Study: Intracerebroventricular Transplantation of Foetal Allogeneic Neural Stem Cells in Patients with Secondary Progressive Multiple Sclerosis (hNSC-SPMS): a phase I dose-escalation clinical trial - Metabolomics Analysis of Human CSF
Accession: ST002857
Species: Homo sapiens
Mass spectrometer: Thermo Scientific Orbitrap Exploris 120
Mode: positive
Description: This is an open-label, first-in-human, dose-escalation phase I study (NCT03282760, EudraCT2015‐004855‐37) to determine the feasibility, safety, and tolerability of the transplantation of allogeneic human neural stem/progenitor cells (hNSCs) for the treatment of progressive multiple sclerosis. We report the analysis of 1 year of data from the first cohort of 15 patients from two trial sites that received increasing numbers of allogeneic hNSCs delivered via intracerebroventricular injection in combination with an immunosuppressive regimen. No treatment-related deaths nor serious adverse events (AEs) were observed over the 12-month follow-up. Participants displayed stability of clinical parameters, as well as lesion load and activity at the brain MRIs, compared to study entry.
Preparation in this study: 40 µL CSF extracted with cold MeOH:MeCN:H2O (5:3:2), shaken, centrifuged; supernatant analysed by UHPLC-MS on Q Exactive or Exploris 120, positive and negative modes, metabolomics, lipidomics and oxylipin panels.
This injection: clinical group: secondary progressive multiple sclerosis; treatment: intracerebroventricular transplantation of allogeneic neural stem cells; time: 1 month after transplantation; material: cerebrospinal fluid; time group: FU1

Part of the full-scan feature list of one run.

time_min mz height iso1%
4.02 115.964 4.3e5 -
4.02 835.982 1.6e5 -
4.02 94.003 1.3e5 -
4.02 741.196 1.0e5 -
4.02 610.185 8.4e4 -
4.02 239.201 6.3e4 -
4.02 91.028 8.2e4 -
4.02 596.156 4.7e4 -
4.03 234.634 9.1e4 -
4.03 101.012 7.2e4 -
4.03 143.997 6.7e4 -
4.03 447.117 4.2e5 -
4.03 123.040 9.5e4 -
4.03 125.530 9.0e4 -
4.03 357.067 8.3e4 -
4.03 132.978 6.7e4 -
4.03 251.935 6.1e4 -
4.03 263.237 6.0e4 -
4.04 536.166 1.4e5 -
4.04 221.035 1.1e5 -
4.04 190.071 7.8e4 -
4.04 90.055 7.7e4 -
4.04 200.991 7.5e4 -
4.04 169.960 6.3e4 -
4.04 98.014 4.1e5 -
4.04 145.979 6.7e4 -
4.04 657.227 4.8e4 -
4.05 90.507 7.0e5 -
4.05 704.212 7.9e4 -
4.05 487.110 7.3e4 -
4.05 130.492 7.1e4 -
4.05 156.991 4.0e5 -
4.05 119.517 1.1e5 -
4.05 105.016 1.0e5 -
4.05 69.495 7.4e4 -
4.06 103.009 1.6e5 -
4.06 168.484 1.2e5 -
4.06 101.096 6.8e4 -
4.06 334.046 6.0e4 -
4.06 187.959 5.8e4 -
4.06 153.127 5.3e4 -
4.06 98.016 2.1e5 -
4.06 110.542 8.6e4 -
4.06 227.201 5.7e4 -
4.06 297.037 7.7e4 -
4.06 98.060 5.9e4 -
4.06 193.977 5.9e4 -
4.07 282.910 1.1e5 -
4.07 111.530 8.6e4 -
4.07 89.003 6.1e4 -
4.07 100.932 4.9e4 -
4.08 156.976 1.5e5 -
4.08 113.030 9.9e4 -
4.08 72.937 7.8e4 -
4.08 94.547 6.9e4 -
4.08 113.071 4.7e4 -
4.08 184.986 4.9e5 -
4.08 111.522 4.9e5 -
4.08 201.984 1.1e5 -
4.08 200.991 1.0e5 -
4.08 172.996 9.6e4 -
4.08 67.996 8.8e4 -
4.08 127.979 8.6e4 -
4.08 165.983 6.6e4 -
4.09 147.970 4.2e5 -
4.09 78.999 8.0e4 -
4.09 130.050 6.5e4 -
4.09 300.921 6.3e4 -
4.09 158.165 5.6e4 -
4.09 225.043 5.3e4 -
4.09 102.553 5.2e4 -
4.09 239.201 5.0e4 -
4.09 102.010 2.1e5 -
4.09 596.138 6.3e4 -
4.09 143.997 6.2e4 -
4.09 596.156 5.3e4 -
4.10 107.020 2.6e5 -
4.10 119.029 2.3e5 -
4.10 113.528 7.1e4 -
4.10 93.004 3.0e5 -
4.10 112.520 2.0e5 -
4.10 404.817 1.1e5 -
4.10 175.977 8.3e4 -
4.10 187.959 7.7e4 -
4.10 267.232 7.2e4 -
4.10 539.147 8.0e4 -
4.10 503.108 5.8e4 -
4.10 191.001 5.0e4 -
4.11 128.951 2.0e5 -
4.11 173.989 1.9e5 -
4.11 193.989 8.9e4 -
4.11 120.024 6.6e4 -
4.11 363.790 6.5e4 -
4.11 181.996 6.2e4 -
4.11 138.495 6.0e4 -
4.11 122.019 4.9e4 -
4.11 304.892 3.2e5 -
4.11 242.982 3.0e5 -
4.11 144.957 5.1e4 -
4.12 149.956 1.3e5 -
4.12 157.013 5.9e4 -
4.12 138.480 5.9e4 -
4.12 146.973 5.8e4 -
4.12 175.980 4.9e4 -
4.12 299.913 2.0e5 -
4.12 131.035 7.8e4 -
4.12 189.008 6.9e4 -
4.13 204.967 2.4e5 -
4.13 119.029 2.4e5 -
4.13 159.965 2.2e5 -
4.13 197.993 1.3e5 -
4.13 303.884 1.3e5 -
4.13 91.028 8.3e4 -
4.13 79.018 7.9e4 -
4.13 302.896 6.3e4 -
4.13 170.118 5.7e4 -
4.13 274.901 5.5e4 -
4.13 184.986 4.7e5 -
4.13 159.962 1.8e5 -
4.13 174.977 8.1e4 -
4.13 258.886 6.9e4 -
4.13 120.526 5.2e4 -
4.13 206.938 5.0e4 -
4.14 115.964 3.8e5 -
4.14 227.983 2.2e5 -
4.14 217.998 1.4e5 -
4.14 217.003 9.7e4 -
4.14 373.105 9.2e4 -
4.14 165.994 6.1e4 -
4.14 160.972 6.1e4 -
4.14 211.133 5.4e4 -
4.14 161.970 5.1e4 -
4.14 112.021 7.5e4 -
4.14 181.122 5.4e4 -
4.15 148.977 7.5e5 -
4.15 131.904 4.7e4 -
4.15 184.961 1.2e5 -
4.15 111.985 7.5e4 -
4.15 201.008 7.1e4 -
4.15 254.220 6.0e4 -
4.15 89.003 5.0e4 -
4.15 115.075 4.9e4 -
4.15 276.897 3.7e5 -
4.15 242.891 7.1e4 -
4.15 78.500 5.9e4 -
4.15 255.196 5.1e4 -
4.15 150.996 4.8e4 -
4.16 173.985 5.2e4 -
4.16 113.060 5.0e4 -
4.16 302.916 4.9e4 -
4.16 243.159 4.7e4 -
4.16 283.227 5.9e4 -
4.16 69.495 5.1e4 -
4.16 153.993 5.0e4 -
4.16 224.988 4.8e4 -
4.17 156.966 4.4e5 -
4.17 156.991 2.9e5 -
4.17 356.070 6.8e4 -
4.17 169.122 5.9e4 -
4.17 239.149 4.7e4 -
4.17 84.081 8.2e4 -
4.17 146.961 6.9e4 -
4.17 467.125 6.2e4 -
4.17 298.086 5.7e4 -
4.17 411.094 5.1e4 -
4.17 158.165 4.8e4 -
4.18 203.086 1.8e5 -
4.18 214.004 8.5e4 -
4.18 230.982 6.7e4 -
4.18 190.003 6.0e4 -
4.18 184.989 5.4e4 -
4.18 145.979 4.9e4 -
4.18 114.092 4.7e4 -
4.18 172.996 9.3e4 -
4.18 236.939 8.1e4 -
4.18 297.037 6.8e4 -
4.18 300.555 5.6e4 -
4.18 334.047 5.3e4 -
4.18 122.547 5.2e4 -
4.19 203.081 2.0e5 -
4.19 162.998 9.9e4 -
4.19 117.935 9.4e4 -
4.19 746.155 5.6e4 -
4.19 160.972 5.3e4 -
4.19 90.507 5.5e5 -
4.19 169.998 1.3e5 -
4.19 89.011 1.0e5 -
4.19 115.017 5.9e4 -
4.19 267.232 5.5e4 -
4.19 79.018 7.4e4 -
4.19 112.021 6.4e4 -
4.19 126.987 5.8e4 -
4.20 114.972 3.5e5 -
4.20 112.520 1.6e5 -
4.20 125.530 6.3e4 -
4.20 141.091 5.5e4 -
4.20 170.081 4.9e4 -
4.21 87.092 6.3e4 -
4.21 184.485 5.9e4 -
4.21 122.964 5.2e4 -
4.21 123.055 5.1e4 -
4.21 258.886 4.7e4 -
4.21 357.067 5.8e4 -
4.22 200.991 8.6e4 -
4.22 94.546 6.6e4 -
4.22 557.174 8.5e4 -
4.22 239.201 7.9e4 -
4.22 482.154 5.8e4 -
4.22 430.088 4.7e4 -
4.23 153.993 5.1e4 -
4.23 257.267 4.7e4 -
4.23 112.520 1.0e5 -
4.24 101.012 7.3e4 -
4.24 539.147 5.7e4 -
4.24 115.075 5.3e4 -
4.24 189.008 5.1e4 -
4.24 318.907 5.3e4 -
4.24 254.220 5.2e4 -
4.24 138.055 5.1e4 -
4.24 111.985 4.9e4 -
4.24 138.495 4.7e4 -
4.25 73.047 4.9e4 -
4.26 182.962 5.8e4 -
4.26 633.151 5.8e4 -
4.26 119.029 2.0e5 -
4.26 152.071 5.5e4 -
4.27 98.016 1.5e5 -
4.27 126.987 5.1e4 -
4.28 156.991 2.3e5 -
4.28 128.971 6.3e4 -
4.28 119.029 1.4e5 -
4.28 509.189 5.0e4 -
4.29 196.017 6.0e4 -
4.29 225.148 6.0e4 -
4.29 482.154 5.7e4 -
4.29 258.886 5.3e4 -
4.29 234.634 5.0e4 -
4.29 300.555 5.0e4 -
4.30 187.960 6.5e4 -
4.30 115.017 6.5e4 -
4.30 167.107 5.1e4 -
4.30 170.118 5.0e4 -
4.30 120.089 4.7e4 -
4.30 390.112 7.4e4 -
4.30 114.091 4.9e4 -
4.30 141.983 4.8e4 -
4.31 115.964 2.8e5 -
4.31 297.037 5.7e4 -
4.31 200.991 7.8e4 -
4.31 241.180 5.0e4 -
4.31 130.905 5.0e4 -
4.32 657.227 5.1e4 -
4.32 201.149 4.8e4 -
4.32 113.528 4.7e4 -
4.32 98.016 1.2e5 -
4.32 113.029 6.4e4 -
4.32 112.021 5.9e4 -
4.32 161.970 4.9e4 -
4.32 148.953 4.7e4 -
4.33 112.520 8.6e4 -
4.33 140.987 5.2e4 -
4.33 119.029 1.0e5 -
4.33 100.513 6.4e4 -
4.34 98.016 1.1e5 -
4.34 183.138 5.5e4 -
4.34 74.060 5.2e4 -
4.35 746.155 5.3e4 -
4.35 110.060 5.2e4 -
4.36 181.122 5.4e4 -
4.36 72.937 5.0e4 -
4.37 160.972 5.1e4 -
4.37 115.964 2.2e5 -
4.37 704.212 5.0e4 -
4.38 101.060 5.3e4 -
4.38 174.977 5.2e4 -
4.38 94.546 4.8e4 -
4.38 154.044 5.4e4 -
4.38 172.996 6.2e4 -
4.39 105.954 6.5e4 -
4.39 109.516 5.8e4 -
4.39 138.055 5.1e4 -
4.40 95.086 5.6e4 -
4.40 343.248 5.4e4 -
4.40 73.047 4.8e4 -
4.40 113.035 4.8e4 -
4.40 115.964 1.8e5 -
4.40 119.029 1.5e5 -
4.40 535.171 5.0e4 -
4.40 371.316 4.9e4 -
4.40 72.937 4.8e4 -
4.41 112.520 8.8e4 -
4.41 356.070 6.7e4 -
4.41 160.970 5.6e4 -
4.41 113.071 4.9e4 -
4.41 68.993 7.1e5 -
4.41 392.091 4.7e4 -
4.41 230.982 4.7e4 -
4.42 114.017 5.0e4 -
4.42 166.086 4.7e4 -
4.42 98.016 1.2e5 -
4.42 113.029 7.7e4 -
4.42 101.012 5.8e4 -
4.42 227.201 5.6e4 -
4.42 333.548 5.4e4 -
4.43 68.993 7.0e5 -
4.43 112.520 7.9e4 -
4.43 237.185 4.8e4 -
4.44 342.308 5.5e4 -
4.45 172.996 5.1e4 -
4.46 115.964 1.7e5 -
4.46 119.029 1.5e5 -
4.47 113.029 7.2e4 -
4.47 215.164 5.3e4 -
4.47 101.012 6.4e4 -
4.47 584.205 5.2e4 -
4.48 318.887 4.8e4 -
4.48 90.507 3.5e5 -
4.48 112.520 6.4e4 -
4.48 115.017 4.9e4 -
4.49 68.993 7.0e5 -
4.49 110.512 5.6e4 -
4.49 211.133 4.9e4 -
4.50 165.091 5.3e4 -
4.50 197.992 4.9e4 -
4.50 503.108 4.7e4 -
4.51 97.969 4.9e4 -
4.51 101.060 6.0e4 -
4.51 87.505 5.4e4 -
4.52 115.964 1.7e5 -
4.52 94.502 5.6e4 -
4.52 101.012 5.5e4 -
4.53 119.029 1.1e5 -
4.53 78.500 4.7e4 -
4.53 105.016 5.2e4 -
4.53 187.133 5.1e4 -
4.53 170.985 4.9e4 -
4.55 357.067 4.8e4 -
4.55 119.523 4.9e4 -
4.55 206.938 4.7e4 -
4.56 115.017 5.4e4 -
4.56 359.029 5.0e4 -
4.56 657.227 6.1e4 -
4.56 98.016 1.0e5 -
4.56 631.193 5.4e4 -
4.57 152.071 6.0e4 -
4.58 87.505 5.6e4 -
4.58 110.060 4.7e4 -
4.58 171.102 5.7e4 -
4.58 143.107 5.1e4 -
4.59 90.507 3.2e5 -
4.59 83.086 5.8e4 -
4.59 157.122 5.6e4 -
4.59 71.029 4.8e4 -
4.60 98.016 1.0e5 -
4.60 165.091 5.2e4 -
4.61 373.105 6.9e4 -
4.61 78.999 4.9e4 -
4.61 113.030 6.9e4 -
4.61 522.137 4.7e4 -
4.62 90.507 3.1e5 -
4.62 119.029 1.0e5 -
4.63 199.133 5.1e4 -
4.64 98.060 4.8e4 -
4.64 105.016 4.8e4 -
4.65 187.960 4.7e4 -
4.65 119.029 1.0e5 -
4.65 116.524 5.1e4 -
4.66 101.012 5.9e4 -
4.66 109.524 5.5e4 -
4.66 115.050 5.5e4 -
4.66 102.509 5.0e4 -
4.67 113.528 5.7e4 -
4.68 112.520 5.7e4 -
4.68 171.102 6.0e4 -
4.68 111.530 5.2e4 -
4.68 365.193 4.7e4 -
4.69 143.997 5.2e4 -
4.69 101.011 6.1e4 -
4.69 87.505 5.3e4 -
4.71 110.060 4.9e4 -
4.73 98.016 9.4e4 -
4.73 392.091 5.4e4 -
4.74 119.029 1.1e5 -
4.74 201.149 5.2e4 -
4.75 126.987 4.8e4 -
4.77 98.016 8.5e4 -
4.78 87.506 5.6e4 -
4.78 90.507 2.6e5 -
4.78 241.884 4.8e4 -
4.79 119.029 1.3e5 -
4.79 296.538 5.0e4 -
4.80 393.088 4.7e4 -
4.80 113.029 6.7e4 -
4.81 87.506 6.2e4 -
4.81 78.500 6.2e4 -
4.82 98.016 1.1e5 -
4.82 101.011 5.1e4 -
4.82 88.023 5.0e4 -
4.83 87.505 6.8e4 -
4.83 90.507 2.8e5 -
